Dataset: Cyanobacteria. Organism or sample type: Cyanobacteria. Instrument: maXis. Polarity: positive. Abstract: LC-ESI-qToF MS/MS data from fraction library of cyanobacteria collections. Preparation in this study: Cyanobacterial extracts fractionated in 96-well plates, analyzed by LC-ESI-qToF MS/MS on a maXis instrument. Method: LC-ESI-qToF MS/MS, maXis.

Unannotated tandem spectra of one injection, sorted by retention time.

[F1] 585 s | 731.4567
| n | Peak m/z | Abund |
| :--- | :--- | :--- |
| 1 | 352.2297 | 100 |
| 2 | 353.2311 | 34 |
| 3 | 378.2041 | 11 |
| 4 | 446.3158 | 12 |
| 5 | 597.4028 | 17 |
| 6 | 683.5134 | 15 |
| 7 | 727.5062 | 61 |
| 8 | 728.5130 | 60 |
| 9 | 729.5140 | 29 |
| 10 | 731.4639 | 22 |

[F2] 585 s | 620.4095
| n | Peak m/z | Abund |
| :--- | :--- | :--- |
| 1 | 303.0758 | 21 |
| 2 | 323.2017 | 17 |
| 3 | 358.3154 | 16 |
| 4 | 458.1766 | 16 |
| 5 | 617.4171 | 26 |
| 6 | 617.8821 | 19 |
| 7 | 617.9321 | 18 |
| 8 | 618.3710 | 17 |
| 9 | 618.4690 | 55 |
| 10 | 620.4085 | 100 |

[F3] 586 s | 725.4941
| n | Peak m/z | Abund |
| :--- | :--- | :--- |
| 1 | 194.1606 | 5 |
| 2 | 338.1814 | 5 |
| 3 | 355.1954 | 6 |
| 4 | 450.8275 | 5 |
| 5 | 647.5157 | 6 |
| 6 | 683.5215 | 9 |
| 7 | 686.4854 | 7 |
| 8 | 723.4028 | 6 |
| 9 | 723.4818 | 28 |
| 10 | 725.4938 | 100 |

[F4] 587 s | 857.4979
| n | Peak m/z | Abund |
| :--- | :--- | :--- |
| 1 | 299.0639 | 8 |
| 2 | 494.5586 | 7 |
| 3 | 497.3029 | 12 |
| 4 | 789.5126 | 100 |
| 5 | 790.5123 | 44 |
| 6 | 791.5214 | 10 |
| 7 | 811.4913 | 8 |
| 8 | 812.4870 | 8 |
| 9 | 853.5062 | 6 |
| 10 | 855.5272 | 7 |

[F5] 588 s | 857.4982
| n | Peak m/z | Abund |
| :--- | :--- | :--- |
| 1 | 497.3093 | 13 |
| 2 | 498.3170 | 8 |
| 3 | 573.2544 | 6 |
| 4 | 789.5085 | 100 |
| 5 | 790.5123 | 34 |
| 6 | 791.5130 | 17 |
| 7 | 792.5105 | 6 |
| 8 | 811.4800 | 16 |
| 9 | 812.4932 | 7 |
| 10 | 854.5677 | 8 |

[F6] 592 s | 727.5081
| n | Peak m/z | Abund |
| :--- | :--- | :--- |
| 1 | 252.8765 | 4 |
| 2 | 352.2332 | 11 |
| 3 | 472.2656 | 4 |
| 4 | 681.4956 | 10 |
| 5 | 685.4498 | 4 |
| 6 | 692.9774 | 4 |
| 7 | 723.4878 | 5 |
| 8 | 724.4908 | 4 |
| 9 | 725.4957 | 81 |
| 10 | 727.5111 | 100 |

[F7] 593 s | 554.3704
| n | Peak m/z | Abund |
| :--- | :--- | :--- |
| 1 | 109.9938 | 10 |
| 2 | 168.9455 | 11 |
| 3 | 233.2296 | 13 |
| 4 | 308.1524 | 16 |
| 5 | 514.2141 | 11 |
| 6 | 534.4969 | 10 |
| 7 | 551.3461 | 12 |
| 8 | 551.3831 | 12 |
| 9 | 551.6393 | 10 |
| 10 | 554.3743 | 100 |

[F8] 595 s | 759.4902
| n | Peak m/z | Abund |
| :--- | :--- | :--- |
| 1 | 298.2203 | 5 |
| 2 | 313.2771 | 7 |
| 3 | 352.2255 | 10 |
| 4 | 353.2419 | 7 |
| 5 | 380.2613 | 100 |
| 6 | 381.2628 | 20 |
| 7 | 382.2662 | 7 |
| 8 | 522.5892 | 6 |
| 9 | 757.5267 | 8 |
| 10 | 759.4871 | 27 |

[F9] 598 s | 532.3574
| n | Peak m/z | Abund |
| :--- | :--- | :--- |
| 1 | 226.9602 | 11 |
| 2 | 353.2332 | 14 |
| 3 | 396.2271 | 10 |
| 4 | 407.2774 | 9 |
| 5 | 465.2121 | 17 |
| 6 | 487.8205 | 9 |
| 7 | 514.3317 | 9 |
| 8 | 522.0563 | 9 |
| 9 | 529.3243 | 9 |
| 10 | 532.3537 | 100 |

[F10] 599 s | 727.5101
| n | Peak m/z | Abund |
| :--- | :--- | :--- |
| 1 | 352.2351 | 2 |
| 2 | 627.4428 | 2 |
| 3 | 681.4976 | 3 |
| 4 | 686.4337 | 1 |
| 5 | 689.5242 | 1 |
| 6 | 723.4747 | 2 |
| 7 | 724.4902 | 2 |
| 8 | 725.0228 | 1 |
| 9 | 725.4935 | 35 |
| 10 | 727.5115 | 100 |

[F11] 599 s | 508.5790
| n | Peak m/z | Abund |
| :--- | :--- | :--- |
| 1 | 149.1310 | 7 |
| 2 | 195.1382 | 7 |
| 3 | 257.1899 | 7 |
| 4 | 268.2156 | 7 |
| 5 | 270.3109 | 7 |
| 6 | 301.1747 | 7 |
| 7 | 352.2182 | 9 |
| 8 | 378.2468 | 7 |
| 9 | 506.4721 | 11 |
| 10 | 508.5804 | 100 |

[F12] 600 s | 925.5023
| n | Peak m/z | Abund |
| :--- | :--- | :--- |
| 1 | 284.1028 | 21 |
| 2 | 285.1046 | 6 |
| 3 | 286.1029 | 7 |
| 4 | 789.5159 | 20 |
| 5 | 789.9827 | 10 |
| 6 | 790.5100 | 8 |
| 7 | 922.0093 | 100 |
| 8 | 923.0130 | 30 |
| 9 | 923.4996 | 4 |
| 10 | 925.5049 | 6 |

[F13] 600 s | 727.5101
| n | Peak m/z | Abund |
| :--- | :--- | :--- |
| 1 | 178.0576 | 2 |
| 2 | 352.2307 | 3 |
| 3 | 418.2800 | 2 |
| 4 | 487.3193 | 2 |
| 5 | 679.3651 | 2 |
| 6 | 681.5078 | 2 |
| 7 | 685.4290 | 3 |
| 8 | 723.4932 | 3 |
| 9 | 725.4952 | 40 |
| 10 | 727.5104 | 100 |

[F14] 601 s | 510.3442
| n | Peak m/z | Abund |
| :--- | :--- | :--- |
| 1 | 231.1340 | 9 |
| 2 | 336.2736 | 11 |
| 3 | 352.2313 | 9 |
| 4 | 444.8802 | 12 |
| 5 | 464.5252 | 9 |
| 6 | 507.4584 | 11 |
| 7 | 507.7669 | 10 |
| 8 | 508.3427 | 9 |
| 9 | 508.5799 | 100 |
| 10 | 510.3410 | 30 |

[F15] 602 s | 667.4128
| n | Peak m/z | Abund |
| :--- | :--- | :--- |
| 1 | 153.1291 | 14 |
| 2 | 156.0964 | 11 |
| 3 | 254.1317 | 11 |
| 4 | 434.2564 | 11 |
| 5 | 504.3883 | 12 |
| 6 | 599.4228 | 100 |
| 7 | 600.4322 | 20 |
| 8 | 621.4140 | 22 |
| 9 | 665.4473 | 15 |
| 10 | 665.5143 | 19 |

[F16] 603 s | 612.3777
| n | Peak m/z | Abund |
| :--- | :--- | :--- |
| 1 | 140.0567 | 7 |
| 2 | 322.1936 | 7 |
| 3 | 352.2262 | 11 |
| 4 | 385.2351 | 14 |
| 5 | 424.2443 | 6 |
| 6 | 479.1552 | 6 |
| 7 | 525.9794 | 9 |
| 8 | 575.5780 | 8 |
| 9 | 609.4542 | 7 |
| 10 | 612.3779 | 100 |

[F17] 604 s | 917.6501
| n | Peak m/z | Abund |
| :--- | :--- | :--- |
| 1 | 226.9496 | 11 |
| 2 | 352.2220 | 7 |
| 3 | 442.2354 | 8 |
| 4 | 466.3761 | 8 |
| 5 | 565.9617 | 8 |
| 6 | 677.9687 | 12 |
| 7 | 789.9896 | 19 |
| 8 | 791.0018 | 7 |
| 9 | 857.6110 | 8 |
| 10 | 917.6526 | 100 |

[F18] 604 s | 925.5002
| n | Peak m/z | Abund |
| :--- | :--- | :--- |
| 1 | 284.1033 | 13 |
| 2 | 285.1060 | 6 |
| 3 | 677.9835 | 6 |
| 4 | 789.5135 | 15 |
| 5 | 789.9828 | 6 |
| 6 | 790.5157 | 9 |
| 7 | 922.0080 | 100 |
| 8 | 923.0083 | 39 |
| 9 | 923.5109 | 8 |
| 10 | 925.4988 | 9 |

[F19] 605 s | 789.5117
| n | Peak m/z | Abund |
| :--- | :--- | :--- |
| 1 | 243.0832 | 3 |
| 2 | 313.1794 | 4 |
| 3 | 313.2735 | 3 |
| 4 | 371.2294 | 3 |
| 5 | 497.3064 | 22 |
| 6 | 498.3114 | 6 |
| 7 | 531.2540 | 3 |
| 8 | 533.2683 | 7 |
| 9 | 787.4929 | 26 |
| 10 | 789.5103 | 100 |

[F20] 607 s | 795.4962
| n | Peak m/z | Abund |
| :--- | :--- | :--- |
| 1 | 99.0442 | 6 |
| 2 | 226.9496 | 7 |
| 3 | 517.2759 | 26 |
| 4 | 518.2770 | 9 |
| 5 | 592.8041 | 7 |
| 6 | 673.1848 | 5 |
| 7 | 791.4813 | 11 |
| 8 | 791.5233 | 10 |
| 9 | 793.4835 | 100 |
| 10 | 795.4848 | 26 |

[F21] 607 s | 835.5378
| n | Peak m/z | Abund |
| :--- | :--- | :--- |
| 1 | 226.9482 | 24 |
| 2 | 352.2287 | 100 |
| 3 | 353.2311 | 25 |
| 4 | 362.9302 | 14 |
| 5 | 448.2954 | 17 |
| 6 | 498.9000 | 16 |
| 7 | 566.8868 | 20 |
| 8 | 753.5243 | 13 |
| 9 | 833.5272 | 25 |
| 10 | 835.5427 | 50 |

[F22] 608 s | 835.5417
| n | Peak m/z | Abund |
| :--- | :--- | :--- |
| 1 | 226.9492 | 34 |
| 2 | 273.2193 | 11 |
| 3 | 352.2274 | 100 |
| 4 | 353.2313 | 24 |
| 5 | 354.2291 | 12 |
| 6 | 448.2900 | 20 |
| 7 | 733.4641 | 12 |
| 8 | 735.4813 | 20 |
| 9 | 833.5373 | 12 |
| 10 | 835.5401 | 68 |

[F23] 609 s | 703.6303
| n | Peak m/z | Abund |
| :--- | :--- | :--- |
| 1 | 158.9625 | 23 |
| 2 | 226.9509 | 14 |
| 3 | 362.9267 | 11 |
| 4 | 427.1020 | 11 |
| 5 | 430.9197 | 15 |
| 6 | 663.4138 | 11 |
| 7 | 669.5020 | 9 |
| 8 | 670.5113 | 11 |
| 9 | 701.5103 | 12 |
| 10 | 703.6299 | 100 |

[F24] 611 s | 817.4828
| n | Peak m/z | Abund |
| :--- | :--- | :--- |
| 1 | 122.1084 | 11 |
| 2 | 158.9642 | 16 |
| 3 | 443.3117 | 11 |
| 4 | 467.3523 | 12 |
| 5 | 515.2640 | 44 |
| 6 | 516.2731 | 12 |
| 7 | 543.2921 | 25 |
| 8 | 813.5332 | 13 |
| 9 | 815.5236 | 19 |
| 10 | 817.4864 | 100 |

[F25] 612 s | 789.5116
| n | Peak m/z | Abund |
| :--- | :--- | :--- |
| 1 | 185.0434 | 27 |
| 2 | 491.2600 | 58 |
| 3 | 492.2727 | 30 |
| 4 | 497.3062 | 100 |
| 5 | 498.3193 | 23 |
| 6 | 535.2906 | 34 |
| 7 | 536.2864 | 30 |
| 8 | 543.2927 | 30 |
| 9 | 787.4914 | 32 |
| 10 | 789.5084 | 95 |

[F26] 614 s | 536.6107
| n | Peak m/z | Abund |
| :--- | :--- | :--- |
| 1 | 284.2946 | 4 |
| 2 | 300.8624 | 4 |
| 3 | 351.7551 | 6 |
| 4 | 366.1974 | 4 |
| 5 | 449.2316 | 4 |
| 6 | 495.2982 | 100 |
| 7 | 496.3012 | 35 |
| 8 | 497.3088 | 10 |
| 9 | 533.2391 | 4 |
| 10 | 536.6085 | 24 |

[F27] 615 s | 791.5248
| n | Peak m/z | Abund |
| :--- | :--- | :--- |
| 1 | 173.1493 | 7 |
| 2 | 475.3397 | 10 |
| 3 | 491.2564 | 12 |
| 4 | 495.2954 | 10 |
| 5 | 497.3072 | 16 |
| 6 | 498.3077 | 12 |
| 7 | 787.4991 | 8 |
| 8 | 788.4940 | 10 |
| 9 | 789.5157 | 54 |
| 10 | 791.5276 | 100 |

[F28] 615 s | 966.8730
| n | Peak m/z | Abund |
| :--- | :--- | :--- |
| 1 | 226.9500 | 11 |
| 2 | 343.2292 | 6 |
| 3 | 494.5627 | 100 |
| 4 | 495.2982 | 27 |
| 5 | 495.5702 | 56 |
| 6 | 496.3011 | 10 |
| 7 | 496.5693 | 14 |
| 8 | 497.5728 | 9 |
| 9 | 592.3923 | 6 |
| 10 | 966.8784 | 15 |

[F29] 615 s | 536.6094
| n | Peak m/z | Abund |
| :--- | :--- | :--- |
| 1 | 142.9379 | 12 |
| 2 | 187.1067 | 7 |
| 3 | 270.9442 | 7 |
| 4 | 284.3381 | 7 |
| 5 | 430.3454 | 7 |
| 6 | 453.7899 | 8 |
| 7 | 495.2993 | 100 |
| 8 | 496.3062 | 39 |
| 9 | 534.4238 | 7 |
| 10 | 536.6121 | 66 |

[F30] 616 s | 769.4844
| n | Peak m/z | Abund |
| :--- | :--- | :--- |
| 1 | 226.9502 | 11 |
| 2 | 294.9376 | 8 |
| 3 | 352.2328 | 7 |
| 4 | 491.2624 | 19 |
| 5 | 492.2655 | 11 |
| 6 | 498.8987 | 10 |
| 7 | 519.2863 | 24 |
| 8 | 634.8732 | 6 |
| 9 | 767.4949 | 6 |
| 10 | 769.4847 | 100 |
